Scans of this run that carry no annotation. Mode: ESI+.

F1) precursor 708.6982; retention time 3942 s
	184.021: 52
	407.401: 44
	409.454: 262
	411.376: 79
	575.616: 37
	603.685: 117
	632.688: 740
	650.696: 999
	651.786: 52
	652.603: 96
	663.531: 826
	664.238: 36
	690.915: 185
	691.873: 120

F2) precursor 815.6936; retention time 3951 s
	184.008: 999
	184.997: 156
	185.979: 42
	797.829: 194

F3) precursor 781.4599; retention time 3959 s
	340.037: 154
	389.434: 410
	407.416: 999
	763.706: 69
	764.518: 158

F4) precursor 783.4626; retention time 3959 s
	184.216: 25
	195.244: 24
	340.035: 104
	341.135: 37
	342.136: 137
	391.476: 406
	407.489: 999
	599.711: 54
	600.733: 32
	723.701: 317
	724.720: 116
	764.193: 44
	765.211: 57
	766.486: 462

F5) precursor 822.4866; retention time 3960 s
	183.963: 999
	264.232: 33
	440.310: 25
	462.443: 37
	508.512: 21
	554.489: 64
	639.661: 45
	642.790: 52
	681.736: 52
	762.623: 208
	763.636: 368
	804.823: 28

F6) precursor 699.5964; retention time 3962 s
	269.255: 53
	357.283: 536
	375.303: 142
	385.299: 32
	429.343: 999
	447.430: 26
	680.842: 49
	681.671: 461
	682.421: 25

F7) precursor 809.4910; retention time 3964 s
	125.000: 21
	146.982: 263
	184.074: 747
	185.078: 41
	586.595: 28
	603.534: 47
	604.598: 33
	625.515: 72
	626.585: 999
	750.579: 356

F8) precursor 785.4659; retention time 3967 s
	184.051: 652
	185.181: 70
	341.914: 38
	343.106: 31
	407.500: 45
	409.495: 94
	601.611: 125
	661.689: 47
	725.645: 999
	726.669: 387
	727.704: 44
	767.046: 70
	767.881: 189
	768.581: 48

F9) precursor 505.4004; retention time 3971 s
	123.080: 75
	125.140: 68
	151.139: 160
	165.204: 75
	193.188: 158
	281.214: 71
	323.340: 70
	351.352: 128
	393.474: 94
	407.447: 114
	445.228: 137
	469.541: 73
	487.562: 999
	488.400: 122

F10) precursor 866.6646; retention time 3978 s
	183.976: 999
	496.693: 737
	497.747: 403
	681.614: 57
	683.710: 75
	725.838: 425
	781.813: 28
	784.891: 43
	807.597: 281
	808.782: 91
	823.866: 57
	848.211: 72
	849.054: 156
	849.953: 25

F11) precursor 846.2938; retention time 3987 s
	147.066: 69
	149.045: 480
	167.056: 84
	207.033: 126
	209.012: 46
	221.085: 999
	225.044: 737
	239.096: 413
	281.052: 341
	285.010: 36
	295.104: 271
	299.063: 341
	355.071: 130
	369.123: 87

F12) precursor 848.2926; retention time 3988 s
	149.045: 598
	184.074: 118
	207.033: 126
	221.085: 999
	222.085: 242
	223.081: 238
	225.043: 776
	226.043: 181
	227.039: 165
	239.095: 432
	281.052: 299
	283.048: 113
	295.103: 195
	299.062: 293

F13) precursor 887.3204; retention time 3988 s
	546.657: 131
	604.529: 238
	631.269: 142
	703.766: 355
	800.706: 177
	808.855: 130
	826.977: 476
	827.738: 908
	828.800: 811
	843.774: 136
	850.998: 136
	856.379: 197
	869.050: 999
	869.890: 553

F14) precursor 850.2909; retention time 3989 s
	149.045: 666
	151.042: 223
	184.074: 999
	221.085: 926
	222.085: 388
	223.081: 469
	225.043: 683
	226.044: 277
	227.040: 367
	239.096: 398
	241.092: 211
	283.049: 216
	299.062: 213
	301.059: 221

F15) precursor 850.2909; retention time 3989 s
	221.029: 759
	222.023: 433
	223.014: 623
	295.093: 630
	296.094: 550
	297.062: 815
	369.118: 458
	370.161: 514
	371.125: 999
	372.160: 356
	373.127: 316
	790.706: 497
	791.698: 321
	833.194: 444

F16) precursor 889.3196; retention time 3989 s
	537.433: 68
	577.365: 86
	633.690: 75
	704.832: 67
	705.743: 143
	706.877: 176
	770.738: 100
	774.615: 92
	804.669: 79
	828.947: 237
	829.746: 999
	830.643: 682
	871.465: 448
	872.333: 102

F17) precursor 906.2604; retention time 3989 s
	149.045: 464
	221.085: 658
	225.044: 390
	239.095: 250
	267.000: 90
	281.052: 419
	285.010: 313
	299.062: 430
	341.018: 672
	355.071: 999
	359.029: 738
	400.985: 162
	415.038: 189
	429.089: 313

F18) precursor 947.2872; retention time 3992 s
	520.609: 220
	816.996: 357
	837.820: 291
	862.771: 999
	863.712: 711
	887.969: 263
	888.750: 776
	889.802: 725
	890.987: 221
	911.925: 328
	916.703: 216
	929.949: 689
	930.932: 558
	931.869: 374

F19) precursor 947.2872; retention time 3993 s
	492.508: 345
	521.467: 215
	810.790: 321
	828.719: 234
	836.125: 195
	836.842: 201
	861.828: 447
	862.763: 999
	884.113: 204
	886.761: 558
	887.844: 618
	888.869: 566
	928.998: 469
	929.974: 639

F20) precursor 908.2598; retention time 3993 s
	149.045: 973
	221.085: 999
	225.044: 715
	239.095: 326
	267.000: 268
	281.052: 689
	285.010: 653
	299.062: 533
	341.018: 602
	342.019: 325
	343.016: 261
	355.070: 450
	359.029: 747
	361.027: 456

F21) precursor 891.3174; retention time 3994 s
	95.039: 32
	119.858: 36
	146.854: 32
	158.049: 31
	164.989: 34
	176.976: 32
	184.074: 999
	256.256: 36
	259.106: 33
	267.895: 32
	285.710: 33
	292.852: 31
	662.470: 34
	802.558: 33

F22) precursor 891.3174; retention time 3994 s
	184.079: 582
	707.808: 242
	730.215: 171
	760.825: 252
	803.781: 362
	804.786: 258
	806.950: 217
	809.989: 267
	831.770: 999
	832.833: 811
	846.783: 261
	847.755: 215
	873.125: 731
	873.986: 424

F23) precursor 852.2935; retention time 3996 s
	125.000: 36
	146.982: 24
	184.074: 999
	185.077: 122
	292.300: 69
	293.303: 40
	668.626: 87
	792.616: 25

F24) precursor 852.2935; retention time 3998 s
	184.028: 514
	221.060: 268
	223.069: 354
	297.133: 384
	298.178: 217
	370.207: 188
	371.196: 384
	372.276: 305
	373.254: 306
	671.939: 244
	711.845: 227
	792.768: 999
	793.766: 362
	835.151: 250

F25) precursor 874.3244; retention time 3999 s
	183.949: 297
	492.551: 322
	493.457: 160
	689.818: 427
	690.896: 126
	733.757: 210
	811.785: 87
	813.786: 288
	814.782: 999
	815.696: 424
	816.732: 80
	837.784: 65
	855.818: 232
	856.935: 308

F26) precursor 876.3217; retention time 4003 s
	184.092: 561
	602.670: 307
	637.528: 287
	692.629: 154
	693.813: 228
	734.689: 165
	735.733: 710
	816.025: 178
	816.783: 705
	817.801: 999
	833.788: 459
	857.888: 379
	858.845: 274
	859.737: 147

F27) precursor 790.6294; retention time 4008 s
	183.995: 999
	184.964: 146
	185.950: 42
	605.647: 225
	649.636: 52
	666.802: 89
	731.667: 24
	771.836: 30
	772.797: 44

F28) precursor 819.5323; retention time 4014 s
	184.026: 147
	185.101: 87
	322.136: 298
	371.164: 62
	445.525: 999
	634.831: 127
	678.815: 114
	759.876: 146
	760.729: 545
	761.851: 69
	801.155: 161
	801.975: 285
	802.778: 102
	810.892: 74

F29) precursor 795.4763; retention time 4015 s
	183.973: 431
	403.371: 119
	421.469: 307
	612.719: 115
	614.665: 53
	653.751: 41
	654.754: 140
	735.618: 999
	736.647: 706
	738.786: 62
	739.778: 81
	776.909: 75
	777.850: 130
	778.608: 51

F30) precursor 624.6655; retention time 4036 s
	221.122: 66
	267.229: 57
	295.225: 76
	296.330: 84
	300.329: 655
	324.370: 92
	352.423: 148
	356.411: 999
	357.418: 131
	588.708: 76
	589.716: 207
	605.912: 153
	606.790: 737
	607.700: 518

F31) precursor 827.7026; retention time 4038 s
	184.035: 999
	686.871: 20
	767.892: 44
	768.901: 62
	809.832: 309

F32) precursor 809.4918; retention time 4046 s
	319.351: 21
	340.035: 173
	434.128: 25
	435.504: 999
	749.647: 29
	750.649: 65
	792.345: 193

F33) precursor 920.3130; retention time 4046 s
	147.066: 76
	149.045: 501
	167.056: 88
	207.033: 128
	209.012: 55
	221.085: 999
	225.043: 744
	239.095: 413
	281.052: 371
	285.011: 40
	295.104: 230
	299.062: 369
	355.071: 117
	369.123: 79

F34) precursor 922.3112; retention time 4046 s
	149.045: 609
	167.056: 118
	207.033: 133
	221.085: 999
	222.085: 240
	223.082: 188
	225.043: 753
	226.044: 177
	227.039: 163
	239.095: 401
	281.052: 333
	282.052: 108
	295.103: 212
	299.062: 321

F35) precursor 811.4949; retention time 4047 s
	184.019: 125
	340.055: 67
	341.115: 32
	342.121: 30
	417.502: 153
	418.500: 213
	436.487: 392
	627.646: 140
	628.755: 51
	750.810: 36
	751.702: 999
	752.691: 426
	793.469: 168
	794.507: 98

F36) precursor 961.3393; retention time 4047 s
	778.890: 45
	788.998: 49
	835.957: 54
	873.155: 50
	875.895: 124
	876.818: 75
	901.488: 130
	902.980: 61
	917.618: 51
	926.077: 211
	927.157: 110
	943.066: 93
	944.043: 999
	944.994: 431

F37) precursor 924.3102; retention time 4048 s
	149.045: 753
	151.042: 194
	221.085: 999
	222.085: 422
	223.081: 465
	225.044: 839
	226.044: 320
	227.040: 410
	239.095: 424
	241.092: 195
	281.052: 281
	283.049: 244
	299.062: 281
	301.059: 252

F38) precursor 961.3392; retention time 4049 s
	311.274: 83
	506.446: 85
	812.924: 76
	824.955: 80
	831.880: 84
	878.744: 154
	886.226: 174
	902.187: 105
	903.759: 351
	917.169: 116
	928.006: 206
	944.953: 194
	945.996: 999
	947.097: 293

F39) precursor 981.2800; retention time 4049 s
	149.045: 999
	221.085: 866
	225.043: 708
	239.095: 376
	281.052: 833
	285.010: 390
	299.062: 824
	341.018: 689
	355.071: 733
	356.070: 407
	357.067: 382
	359.029: 744
	360.029: 341
	361.027: 328

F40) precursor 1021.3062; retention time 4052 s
	333.917: 78
	390.081: 203
	496.684: 999
	524.722: 999
	525.766: 856
	612.643: 119
	613.546: 95
	623.513: 77
	960.952: 179
	961.794: 522
	962.869: 520
	978.844: 119
	1003.184: 160
	1004.018: 168

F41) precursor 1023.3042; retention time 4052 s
	497.766: 287
	526.622: 211
	903.970: 165
	927.704: 224
	938.889: 198
	963.102: 224
	963.863: 460
	964.983: 176
	977.789: 194
	979.115: 201
	979.924: 174
	1004.930: 999
	1006.004: 760
	1007.082: 243

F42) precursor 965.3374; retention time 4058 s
	109.064: 40
	165.128: 153
	184.074: 94
	235.170: 99
	291.233: 999
	292.236: 584
	293.239: 44
	347.259: 97
	348.262: 57
	553.067: 26
	656.502: 30
	670.793: 25
	751.980: 26
	911.351: 26

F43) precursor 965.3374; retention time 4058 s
	291.228: 247
	292.288: 118
	329.228: 29
	347.263: 220
	348.267: 129
	349.378: 27
	655.595: 445
	656.574: 999
	657.643: 199
	904.745: 48
	905.821: 108
	906.671: 53
	946.843: 156
	947.972: 191

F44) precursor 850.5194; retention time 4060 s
	184.055: 639
	492.555: 26
	666.790: 56
	667.774: 93
	709.852: 43
	790.770: 778
	791.754: 999
	807.892: 26
	831.864: 27
	832.851: 53
	833.604: 21

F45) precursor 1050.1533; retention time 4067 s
	524.770: 582
	525.707: 999
	526.647: 426

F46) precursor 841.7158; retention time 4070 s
	183.984: 999
	756.499: 36
	764.689: 31
	781.648: 49
	782.687: 60
	783.923: 24
	794.748: 37
	823.806: 334
	824.810: 34

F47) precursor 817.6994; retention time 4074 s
	184.030: 999
	185.015: 196
	185.995: 80
	676.797: 25
	758.765: 29
	799.786: 242

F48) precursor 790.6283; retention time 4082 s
	184.023: 999
	184.969: 104
	186.009: 33
	493.505: 38
	519.557: 127
	533.533: 36
	547.557: 75
	605.652: 251
	649.761: 44
	666.747: 82
	731.731: 23
	771.839: 28
	772.880: 55
	773.856: 39

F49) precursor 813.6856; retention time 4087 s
	184.024: 999
	753.713: 107
	754.738: 49
	795.853: 223

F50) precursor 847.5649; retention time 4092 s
	184.057: 153
	491.667: 555
	531.131: 186
	532.197: 126
	632.793: 261
	662.826: 231
	787.756: 230
	788.753: 999
	809.848: 118
	818.117: 126
	829.068: 129
	829.940: 276
	838.183: 488
	838.947: 432

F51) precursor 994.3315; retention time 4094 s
	147.066: 63
	149.045: 522
	167.056: 105
	207.033: 141
	209.012: 48
	221.085: 999
	225.043: 782
	239.095: 424
	281.052: 384
	285.010: 52
	295.104: 184
	299.062: 380
	355.071: 136
	369.123: 55

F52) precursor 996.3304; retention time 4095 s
	149.045: 659
	167.056: 102
	207.033: 157
	221.085: 999
	222.085: 195
	223.081: 141
	225.044: 799
	226.044: 152
	227.039: 117
	239.095: 409
	281.052: 339
	282.052: 119
	295.104: 167
	299.062: 367

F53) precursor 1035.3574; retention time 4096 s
	510.683: 432
	511.662: 999
	524.563: 373
	525.664: 542
	570.750: 96
	587.633: 171
	655.729: 111
	725.674: 192
	768.702: 321
	837.857: 165
	877.764: 113
	950.718: 182
	1017.041: 325
	1017.879: 398

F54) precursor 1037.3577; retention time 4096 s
	426.429: 544
	541.736: 978
	602.690: 855
	628.046: 470
	629.770: 728
	831.035: 624
	856.137: 398
	909.338: 434
	940.079: 444
	981.138: 525
	989.044: 622
	1019.391: 999
	1020.292: 764
	1021.165: 808

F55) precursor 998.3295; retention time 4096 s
	149.045: 951
	151.042: 175
	221.085: 968
	222.085: 379
	223.081: 359
	225.044: 999
	226.043: 348
	227.040: 435
	239.095: 420
	241.092: 199
	281.052: 311
	282.053: 240
	299.062: 334
	301.060: 307

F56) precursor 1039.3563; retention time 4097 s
	436.303: 819
	464.496: 844
	575.589: 325
	603.647: 999
	604.788: 681
	878.789: 330
	978.212: 325
	979.588: 337
	980.363: 423
	985.875: 458
	986.865: 335
	1004.923: 466
	1021.056: 762
	1022.246: 755

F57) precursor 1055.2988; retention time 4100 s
	149.045: 884
	221.085: 999
	225.044: 649
	239.096: 381
	281.051: 842
	282.052: 244
	285.010: 404
	299.062: 690
	300.063: 243
	341.019: 461
	355.071: 921
	356.072: 408
	357.070: 310
	359.029: 448

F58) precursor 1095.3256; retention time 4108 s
	468.380: 159
	490.426: 137
	492.431: 205
	512.596: 194
	530.333: 139
	532.370: 131
	734.738: 156
	1034.377: 192
	1035.173: 223
	1036.353: 234
	1059.191: 154
	1077.025: 999
	1078.081: 888
	1089.054: 215

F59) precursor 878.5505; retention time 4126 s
	104.106: 94
	120.966: 70
	125.001: 91
	132.993: 43
	146.982: 44
	164.864: 36
	184.074: 999
	185.078: 73
	186.166: 39
	347.363: 41
	448.195: 39
	471.529: 40
	632.277: 35
	806.328: 36

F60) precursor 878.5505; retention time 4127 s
	183.988: 265
	639.542: 234
	640.551: 284
	695.766: 303
	737.924: 447
	818.871: 642
	819.760: 790
	821.912: 184
	835.658: 531
	837.891: 284
	842.723: 174
	859.940: 390
	860.878: 999
	861.707: 271

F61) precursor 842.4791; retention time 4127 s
	93.953: 46
	133.058: 45
	173.785: 53
	184.074: 999
	249.303: 52
	268.893: 47
	285.841: 45
	327.659: 50
	481.173: 47
	597.764: 55
	653.524: 47
	731.860: 59
	747.920: 52
	842.473: 112

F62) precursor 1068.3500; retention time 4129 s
	149.045: 573
	167.056: 113
	207.033: 154
	221.085: 999
	222.085: 225
	225.044: 857
	226.043: 184
	239.096: 402
	281.052: 358
	282.052: 118
	295.103: 162
	299.062: 366
	300.062: 112
	355.071: 117

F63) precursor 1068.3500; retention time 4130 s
	147.066: 67
	149.045: 491
	167.056: 87
	207.033: 136
	209.012: 61
	221.085: 999
	225.044: 840
	239.095: 375
	281.052: 404
	285.010: 39
	295.104: 176
	299.062: 389
	355.071: 113
	369.122: 49

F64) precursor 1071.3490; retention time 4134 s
	149.045: 657
	207.033: 145
	221.085: 999
	222.085: 331
	223.081: 200
	225.043: 844
	226.043: 267
	227.039: 193
	239.095: 426
	240.096: 149
	281.052: 318
	282.052: 161
	299.062: 323
	300.063: 163

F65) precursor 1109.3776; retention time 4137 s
	442.842: 335
	837.794: 817
	931.798: 359
	938.695: 363
	1015.061: 337
	1022.114: 450
	1047.859: 506
	1050.265: 999
	1051.327: 529
	1052.047: 330
	1074.127: 345
	1091.562: 391
	1092.332: 583
	1093.368: 959

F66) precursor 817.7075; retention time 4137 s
	184.027: 999
	184.997: 255
	186.019: 84
	799.005: 24
	799.848: 251

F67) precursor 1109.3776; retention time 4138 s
	504.422: 999
	748.738: 288
	778.905: 193
	837.885: 706
	915.729: 334
	965.062: 221
	978.944: 188
	1023.338: 234
	1048.063: 326
	1049.936: 205
	1052.052: 192
	1078.572: 261
	1091.010: 710
	1091.926: 930

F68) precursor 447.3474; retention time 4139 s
	85.075: 259
	99.066: 210
	141.098: 916
	149.012: 78
	289.219: 999
	307.245: 405
	429.484: 23
	431.205: 34

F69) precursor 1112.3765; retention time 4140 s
	485.494: 194
	501.447: 259
	586.776: 203
	823.689: 176
	826.211: 180
	859.636: 266
	1023.003: 335
	1024.206: 272
	1051.452: 337
	1054.628: 357
	1094.120: 999
	1095.095: 295
	1095.882: 241
	1103.200: 172

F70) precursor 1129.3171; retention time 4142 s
	149.045: 912
	221.085: 930
	225.044: 839
	239.096: 428
	281.052: 722
	285.010: 537
	299.062: 713
	341.019: 528
	342.018: 234
	355.071: 999
	356.072: 340
	357.068: 224
	359.030: 628
	360.030: 233

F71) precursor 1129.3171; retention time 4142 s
	149.045: 856
	221.085: 999
	225.044: 718
	239.096: 335
	281.052: 723
	285.010: 465
	299.063: 699
	341.019: 623
	342.019: 253
	355.071: 881
	356.072: 367
	359.029: 665
	360.029: 264
	415.037: 262

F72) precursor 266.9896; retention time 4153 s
	123.061: 89
	137.087: 74
	165.174: 42
	169.119: 203
	178.230: 38
	185.196: 67
	197.228: 87
	207.191: 148
	209.197: 144
	223.220: 41
	224.193: 49
	225.067: 41
	231.236: 196
	249.197: 999

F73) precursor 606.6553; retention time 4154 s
	284.285: 377
	298.272: 148
	300.306: 137
	340.420: 436
	354.305: 101
	495.484: 69
	537.417: 67
	546.508: 93
	548.607: 73
	551.411: 623
	570.693: 101
	588.722: 999
	589.772: 992
	598.185: 73

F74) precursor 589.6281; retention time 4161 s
	151.129: 83
	179.162: 44
	193.229: 65
	249.273: 49
	323.250: 64
	421.488: 79
	435.675: 46
	463.674: 59
	491.668: 60
	519.673: 68
	543.637: 242
	553.618: 75
	571.679: 999
	572.540: 50

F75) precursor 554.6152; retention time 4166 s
	283.320: 18
	296.333: 375
	297.336: 478
	298.339: 60
	300.327: 45
	301.330: 54
	535.603: 241
	536.607: 64
	552.613: 58
	554.616: 999

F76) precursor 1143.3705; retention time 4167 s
	149.045: 550
	167.055: 91
	207.033: 157
	221.085: 879
	222.086: 116
	225.043: 999
	226.044: 170
	227.039: 96
	239.096: 406
	281.051: 265
	282.053: 81
	295.104: 99
	299.062: 343
	300.062: 121

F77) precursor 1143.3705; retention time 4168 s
	147.066: 77
	149.045: 639
	167.056: 119
	207.032: 143
	209.012: 90
	221.085: 822
	222.085: 125
	225.043: 999
	226.043: 189
	239.095: 406
	240.097: 101
	281.051: 353
	282.049: 89
	299.062: 412

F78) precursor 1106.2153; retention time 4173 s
	296.332: 69
	297.336: 43
	535.603: 23
	552.610: 623
	553.613: 999
	554.616: 423
	555.618: 53

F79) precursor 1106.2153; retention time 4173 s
	553.068: 876
	553.732: 999
	554.496: 312

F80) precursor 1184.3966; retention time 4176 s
	449.545: 167
	476.747: 185
	548.277: 157
	574.566: 999
	582.603: 497
	726.258: 190
	837.832: 348
	1111.396: 196
	1124.904: 381
	1126.108: 169
	1127.047: 345
	1167.348: 386
	1168.154: 357
	1176.490: 239

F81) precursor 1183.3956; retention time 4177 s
	542.433: 250
	576.673: 138
	580.944: 160
	604.585: 168
	609.680: 147
	742.833: 154
	823.679: 187
	919.997: 146
	1011.104: 142
	1099.020: 196
	1121.210: 279
	1123.294: 247
	1165.184: 999
	1166.249: 288

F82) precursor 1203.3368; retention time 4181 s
	281.023: 439
	282.171: 205
	324.949: 280
	341.031: 321
	355.074: 652
	356.204: 220
	429.163: 999
	430.142: 630
	503.276: 411
	504.218: 432
	598.570: 199
	650.834: 321
	651.810: 308
	1186.395: 297

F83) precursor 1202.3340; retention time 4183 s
	265.141: 78
	281.153: 368
	325.179: 157
	327.030: 101
	341.126: 255
	355.200: 425
	359.172: 105
	415.190: 124
	429.207: 777
	503.246: 335
	552.788: 154
	650.905: 999
	1184.234: 150
	1185.153: 101

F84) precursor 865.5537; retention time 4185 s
	340.054: 146
	491.564: 999
	552.787: 22
	681.770: 26
	804.873: 20
	805.789: 225
	806.797: 114
	807.732: 38
	847.024: 35
	848.343: 97

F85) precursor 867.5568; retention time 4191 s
	97.102: 25
	109.101: 32
	146.982: 34
	184.074: 999
	185.077: 78
	264.268: 30
	340.006: 55
	342.002: 25
	553.607: 23
	599.502: 21
	723.487: 31
	782.564: 42
	807.646: 28
	809.555: 27

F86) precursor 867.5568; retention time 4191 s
	184.132: 412
	340.143: 343
	342.061: 234
	473.571: 733
	474.793: 497
	492.673: 858
	553.868: 264
	610.713: 293
	782.728: 976
	807.851: 582
	808.906: 461
	809.775: 999
	849.178: 531
	850.249: 804

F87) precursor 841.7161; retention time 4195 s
	184.011: 999
	585.766: 22
	756.767: 21
	781.930: 55
	782.824: 101
	783.846: 181
	823.318: 27
	823.928: 316

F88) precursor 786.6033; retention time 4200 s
	184.042: 999
	504.481: 27
	522.533: 28
	531.624: 36
	725.769: 33
	726.771: 48
	727.824: 81
	728.948: 30
	767.935: 115
	768.966: 181
	769.886: 32

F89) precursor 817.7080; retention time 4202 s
	183.966: 999
	184.978: 234
	186.001: 69
	798.892: 34
	799.782: 281

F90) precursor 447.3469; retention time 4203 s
	85.052: 213
	99.049: 170
	141.044: 779
	148.919: 75
	289.082: 999
	307.177: 328
	429.494: 27
	431.141: 30

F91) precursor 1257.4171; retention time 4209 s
	573.532: 341
	646.681: 303
	653.853: 808
	655.758: 871
	680.706: 388
	705.863: 457
	706.948: 619
	838.968: 299
	1027.173: 292
	1220.040: 498
	1222.323: 458
	1240.277: 948
	1241.242: 999
	1257.412: 340

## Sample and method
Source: Homo sapiens
Instrument: LTQ Orbitrap Velos
Study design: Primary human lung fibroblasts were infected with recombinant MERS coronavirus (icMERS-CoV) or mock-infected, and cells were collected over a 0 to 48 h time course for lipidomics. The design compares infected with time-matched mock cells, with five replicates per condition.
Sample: treatment: mock infection (no virus); time: 24 h; method: lipidomics LC-MS/MS, positive mode, HSS T3, LTQ Orbitrap Velos; material: primary lung fibroblasts
Data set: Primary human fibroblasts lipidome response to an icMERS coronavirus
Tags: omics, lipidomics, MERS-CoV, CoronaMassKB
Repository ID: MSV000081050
